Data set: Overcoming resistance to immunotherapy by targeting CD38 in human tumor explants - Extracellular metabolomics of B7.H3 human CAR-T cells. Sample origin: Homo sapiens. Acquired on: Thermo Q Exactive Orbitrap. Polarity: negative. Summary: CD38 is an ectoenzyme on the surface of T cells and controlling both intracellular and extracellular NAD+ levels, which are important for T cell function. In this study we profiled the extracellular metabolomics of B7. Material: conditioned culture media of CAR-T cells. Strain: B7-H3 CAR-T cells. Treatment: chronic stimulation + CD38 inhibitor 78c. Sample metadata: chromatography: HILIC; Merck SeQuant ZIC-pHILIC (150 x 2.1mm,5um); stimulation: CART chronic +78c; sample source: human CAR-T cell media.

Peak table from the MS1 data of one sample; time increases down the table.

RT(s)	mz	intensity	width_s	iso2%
170	127.040	2.9e5	16	-
171	139.007	2.2e6	15	-
171	226.018	2.1e6	12	-
171	242.012	1.2e6	14	-
171	144.030	1.1e6	19	-
171	220.065	7.6e5	24	-
171	217.035	5.0e5	16	-
173	132.057	8.6e5	5	-
173	84.009	7.1e5	31	-
173	241.119	3.6e5	25	-
174	158.082	2.1e6	27	-
174	76.970	1.5e6	31	-
174	105.019	9.4e5	9	-
175	109.029	8.1e5	13	-
175	194.049	3.7e5	17	-
175	185.045	2.9e5	24	-
177	198.954	5.3e5	143	-
177	141.019	2.9e5	18	-
178	100.985	1.4e6	241	-
178	153.067	1.2e6	25	-
178	209.056	1.1e6	35	-
178	209.045	9.3e5	21	-
178	87.009	7.7e5	10	-
178	225.051	7.5e5	18	-
178	116.035	7.4e5	12	-
178	241.083	5.7e5	14	-
178	136.040	5.2e5	20	-
178	258.921	5.1e5	117	-
178	156.066	4.8e5	22	-
178	128.017	4.1e5	17	-
178	424.126	3.7e5	38	-
178	247.045	3.3e5	14	-
178	91.055	3.3e5	14	-
178	135.045	2.8e5	14	-
179	106.041	2.7e6	6	-
179	132.057	2.0e6	6	-
179	181.062	1.3e6	25	-
179	125.035	1.1e6	16	-
179	171.067	1.0e6	6	-
179	131.036	9.3e5	10	-
179	188.093	9.0e5	22	-
179	232.924	7.8e5	6	-
179	223.072	7.5e5	24	-
179	130.041	6.4e5	12	-
179	133.052	6.4e5	14	-
179	200.033	6.3e5	16	-
179	134.036	5.6e5	6	-
179	158.925	3.4e5	8	-
179	249.088	2.9e5	27	-
180	123.056	2.9e6	14	-
180	144.045	6.8e5	16	-
180	218.049	4.1e5	16	-
181	227.019	3.1e6	13	-
181	203.002	3.9e5	10	-
181	257.077	3.2e5	12	-
181	144.057	3.1e5	9	-
182	134.061	3.0e6	16	-
182	423.123	2.1e6	23	-
182	172.025	4.3e5	14	-
184	258.007	4.4e5	13	-
184	190.054	3.2e5	24	-
185	107.036	2.8e6	10	-
185	132.056	2.2e6	5	-
185	145.052	1.6e6	5	-
185	121.052	1.3e6	5	-
185	163.062	1.1e6	9	-
185	188.035	9.3e5	17	-
185	148.051	8.1e5	5	-
185	165.078	7.3e5	13	-
185	157.052	6.8e5	7	-
185	211.058	6.6e5	22	-
185	120.057	6.5e5	5	-
185	136.051	6.0e5	5	-
185	118.041	5.9e5	5	-
185	175.062	5.9e5	10	-
185	159.067	5.3e5	5	-
185	357.061	5.0e5	20	-
185	186.078	4.6e5	13	-
185	162.067	4.6e5	13	-
185	189.078	4.0e5	9	-
185	345.145	3.9e5	36	-
185	225.089	3.5e5	9	-
185	184.062	3.2e5	5	-
186	526.185	3.0e5	37	-
187	122.033	2.3e6	15	-
187	777.182	7.5e5	12	-
187	353.085	6.3e5	21	-
187	165.019	3.3e5	57	-
188	161.045	6.6e5	20	-
188	391.005	5.5e5	20	-
188	288.054	4.5e5	15	-
188	293.106	3.9e5	18	-
188	186.040	3.6e5	15	-
189	353.071	2.0e6	17	-
189	328.151	1.6e6	29	-
189	353.031	1.5e6	16	-
189	682.210	8.3e5	12	-
189	365.081	4.2e5	22	-
189	707.107	3.0e5	10	-
190	729.089	2.3e6	13	19
190	95.061	1.0e6	12	-
190	210.088	7.7e5	25	-
190	803.176	6.3e5	8	-
190	110.025	5.9e5	17	-
190	198.040	5.2e5	18	-
190	245.093	4.5e5	16	-
190	177.018	4.3e5	13	-
190	123.902	4.1e5	24	-
190	205.035	3.9e5	25	-
192	154.014	1.6e6	14	-
192	88.264	5.8e5	16	-
192	706.163	5.3e5	17	-
192	189.040	4.1e5	13	-
192	354.029	4.0e5	16	-
192	79.957	4.0e5	15	-
192	79.955	3.1e5	10	-
194	353.019	7.2e5	15	-
194	415.023	5.4e5	17	-
194	130.041	4.6e5	8	-
195	176.038	2.2e6	21	6
195	132.057	1.8e6	5	-
195	121.052	1.6e6	6	-
195	145.052	1.6e6	5	-
195	163.062	1.1e6	5	-
195	148.051	8.9e5	5	-
195	171.067	8.4e5	5	-
195	136.051	7.2e5	5	-
195	175.062	6.1e5	7	-
195	122.036	6.0e5	5	-
195	133.052	6.0e5	7	-
195	157.052	5.7e5	5	-
195	189.078	5.3e5	5	-
195	159.067	5.3e5	6	-
195	118.041	5.2e5	5	-
195	120.056	4.7e5	5	-
195	150.067	4.6e5	5	-
195	162.067	4.4e5	5	-
195	124.051	4.4e5	5	-
195	198.078	3.9e5	5	-
195	147.067	3.8e5	3	-
195	177.078	3.6e5	3	-
195	202.073	3.5e5	7	-
195	649.000	3.3e5	15	-
195	186.078	3.3e5	6	-
195	173.083	3.3e5	3	-
195	200.094	2.9e5	9	-
196	83.014	1.7e6	10	-
196	112.012	7.0e5	9	-
196	226.017	3.6e5	14	-
199	189.068	1.3e6	27	-
199	705.160	1.3e6	16	-
199	256.046	2.8e5	29	-
200	257.114	1.9e6	27	-
200	144.066	6.9e5	23	-
200	242.012	6.6e5	13	-
200	379.143	6.1e5	29	-
200	369.043	3.8e5	19	-
201	232.924	6.6e5	7	-
202	257.030	1.1e6	14	-
202	264.087	6.8e5	17	-
202	223.024	6.2e5	22	-
203	166.998	1.9e6	13	7
203	71.014	3.5e5	28	-
203	238.072	3.0e5	16	-
204	135.030	1.0e6	12	-
204	203.002	4.0e5	12	-
207	124.991	7.5e5	13	-
207	117.019	7.2e5	16	-
207	161.009	4.1e5	12	-
208	232.065	6.4e5	23	-
208	168.030	3.9e5	21	-
210	217.035	2.9e6	15	-
211	139.076	3.7e5	13	-
214	188.002	8.9e5	16	-
214	193.062	5.0e5	30	-
214	284.041	3.4e5	21	-
217	87.045	2.1e6	22	-
217	255.088	1.2e6	23	-
217	107.061	9.2e5	17	-
217	255.098	8.8e5	26	-
217	95.061	5.4e5	20	-
217	200.056	3.2e5	31	-
218	281.089	6.5e5	17	-
218	203.019	5.9e5	21	-
218	227.067	5.3e5	17	-
219	243.051	6.6e5	21	-
219	126.019	4.1e5	20	-
221	151.051	1.4e6	59	-
221	111.056	8.0e5	15	-
221	230.038	5.2e5	22	-
221	147.066	3.9e5	22	-
221	299.041	3.5e5	23	-
222	132.057	1.8e6	5	-
222	145.052	1.5e6	5	-
222	109.040	1.3e6	52	-
222	121.052	1.2e6	5	-
222	163.062	9.4e5	5	-
222	192.049	9.3e5	7	-
222	171.067	8.9e5	5	-
222	148.051	7.2e5	8	-
222	122.036	5.5e5	15	-
222	159.067	5.4e5	5	-
222	136.051	5.1e5	8	-
222	175.062	4.8e5	7	-
222	108.020	3.9e5	12	-
222	165.055	3.8e5	17	-
222	198.078	3.7e5	10	-
222	162.067	3.4e5	5	-
222	173.082	3.4e5	8	-
224	211.072	2.2e6	16	-
224	178.047	2.1e6	29	-
224	138.056	1.2e6	22	-
224	126.056	6.3e5	24	-
224	149.047	5.7e5	16	-
224	345.126	4.2e5	10	-
224	221.030	3.9e5	29	-
224	122.061	3.9e5	15	-
225	145.014	2.0e6	31	-
225	204.033	1.9e6	21	-
225	194.046	1.6e6	16	-
225	124.004	9.6e5	7	-
226	115.003	5.8e5	31	-
228	111.009	3.0e6	12	-
228	154.014	2.9e6	15	3
228	101.024	2.6e6	12	-
228	166.051	1.9e6	16	-
228	203.002	9.6e5	14	-
228	73.029	6.4e5	10	-
228	359.043	3.1e5	9	-
229	227.997	2.7e6	15	4
229	357.101	2.1e6	32	-
229	177.022	1.5e6	21	-
229	248.997	6.2e5	17	-
229	247.046	5.0e5	25	-
229	133.992	4.6e5	15	-
229	128.017	4.1e5	23	-
229	204.051	2.9e5	25	-
230	99.009	1.7e6	14	-
231	132.057	1.9e6	5	-
231	232.924	1.3e6	6	-
231	121.052	9.6e5	5	-
231	163.062	8.8e5	5	-
231	171.067	8.6e5	5	-
231	118.041	6.6e5	5	-
231	157.052	6.1e5	5	-
231	133.052	5.6e5	5	-
231	130.041	5.6e5	5	-
231	232.119	4.7e5	35	-
231	177.078	3.5e5	6	-
231	200.094	3.0e5	5	-
231	216.089	2.9e5	14	-
232	228.051	1.0e6	35	-
232	185.009	8.3e5	20	-
232	125.035	6.0e5	21	-
232	194.049	5.0e5	22	-
232	158.028	3.6e5	21	-
233	174.077	3.1e5	27	-
234	218.067	5.4e5	15	-
236	393.113	3.4e5	30	-
237	199.025	9.9e5	17	-
237	180.030	4.6e5	32	-
237	136.040	3.8e5	47	-
237	212.056	3.6e5	62	-
237	205.036	2.9e5	25	-
238	355.074	5.7e5	24	-
238	252.087	5.2e5	27	-
238	281.077	2.9e5	31	-
239	132.057	1.0e6	5	-
239	232.924	9.5e5	6	-
239	121.052	6.7e5	5	-
239	192.033	6.1e5	43	-
239	163.062	6.0e5	5	-
239	188.093	4.2e5	35	-
239	164.035	4.0e5	29	-
239	277.056	3.3e5	18	-
239	429.027	3.1e5	27	-
240	295.039	6.7e5	22	-
240	291.097	4.5e5	37	-
240	258.061	4.3e5	46	-
241	183.077	2.6e6	32	-
241	154.070	1.8e6	29	-
241	589.161	1.2e6	22	-
241	597.168	3.3e5	22	-
243	127.003	1.8e6	18	-
243	115.040	1.7e6	27	-
243	169.062	1.5e6	24	-
244	132.057	1.7e6	8	-
244	290.105	1.6e6	33	-
244	171.067	1.2e6	5	-
244	121.052	1.1e6	5	-
244	157.077	1.1e6	30	-
244	157.052	6.9e5	8	-
244	133.052	6.4e5	5	-
244	118.041	6.2e5	8	-
244	130.041	5.9e5	5	-
244	159.067	5.6e5	9	-
244	175.062	5.4e5	6	-
244	225.088	5.3e5	43	-
244	255.113	4.2e5	9	-
244	187.007	3.9e5	13	-
244	243.098	3.4e5	28	-
244	196.025	2.9e5	27	-
246	245.030	2.6e6	21	-
246	212.002	2.3e6	14	4
246	512.135	1.3e6	22	-
246	181.995	7.6e5	16	-
246	383.092	4.0e5	36	-
247	230.067	1.5e6	15	-
247	152.035	8.0e5	22	-
247	135.031	3.9e5	17	-
248	249.062	2.5e6	16	-
248	186.040	7.5e5	23	-
248	222.077	5.8e5	25	-
248	486.136	3.0e5	17	-
250	76.970	1.8e6	157	-
250	95.980	1.4e6	230	-
250	96.977	8.5e5	317	-
250	479.197	6.5e5	47	-
250	247.033	6.2e5	31	-
250	198.041	3.9e5	35	-
251	167.046	5.2e5	35	-
251	124.040	4.6e5	112	-
251	437.013	3.0e5	31	-
252	394.965	1.0e6	25	-
252	158.046	9.9e5	26	-
252	161.045	8.2e5	28	-
252	256.093	3.9e5	20	-
253	111.009	2.8e6	12	-
253	133.040	7.6e5	29	-
254	389.091	1.1e6	25	-
256	192.049	2.5e6	5	-
256	242.012	1.2e6	14	-
256	153.991	7.8e5	16	-
256	257.030	7.3e5	22	-
256	188.002	4.4e5	15	-
256	255.113	3.3e5	5	-
258	134.061	3.0e6	22	-
258	154.998	2.4e6	18	-
258	608.175	1.6e6	21	-
258	285.025	1.2e6	18	-
258	685.203	5.7e5	26	-
258	241.035	4.9e5	23	-
258	238.035	3.6e5	23	-
258	194.041	3.1e5	14	-
259	232.924	2.7e6	9	-
259	132.056	1.8e6	7	-
259	154.947	1.7e6	5	-
259	141.067	1.7e6	17	-
259	147.030	1.6e6	17	-
259	145.052	1.5e6	7	-
259	121.052	1.4e6	5	-
259	163.062	1.2e6	5	-
259	291.089	1.1e6	10	-
259	171.067	1.0e6	6	-
259	148.051	8.6e5	7	-
259	175.062	7.3e5	7	-
259	134.036	6.7e5	6	-
259	157.052	6.5e5	7	-
259	133.052	6.3e5	7	-
259	136.051	6.0e5	7	-
259	130.041	5.7e5	8	-
259	189.078	4.7e5	7	-
259	187.062	4.4e5	7	-
259	173.957	4.2e5	10	-
259	198.078	4.1e5	8	-
259	177.078	3.8e5	8	-
259	297.084	3.8e5	16	-
259	160.061	3.7e5	30	-
259	301.057	2.8e5	23	-
260	311.040	4.9e5	13	-
260	395.065	3.9e5	44	-
260	365.090	3.5e5	10	-
260	224.056	2.9e5	17	-
261	75.009	2.2e6	20	-
261	103.003	1.2e6	18	-
261	463.118	9.6e5	37	-
262	474.173	5.5e5	16	-
262	131.071	4.0e5	30	-
262	215.056	3.3e5	26	-
263	80.965	4.3e5	186	-
264	345.065	4.2e5	11	-
266	307.097	9.3e5	52	-
266	408.105	6.9e5	15	-
266	132.012	4.8e5	23	-
266	263.098	4.4e5	26	-
266	240.085	3.8e5	33	-
266	706.215	3.8e5	47	-
266	146.082	3.5e5	41	-
266	465.181	3.5e5	30	-
266	270.061	3.4e5	40	-
267	137.072	3.0e6	51	-
267	145.052	2.9e6	5	-
267	353.049	2.4e6	5	-
267	121.052	2.3e6	5	-
267	288.108	2.3e6	20	-
267	171.067	2.2e6	5	-
267	157.052	1.7e6	7	-
267	163.062	1.7e6	5	-
267	118.041	1.6e6	6	-
267	131.036	1.4e6	5	-
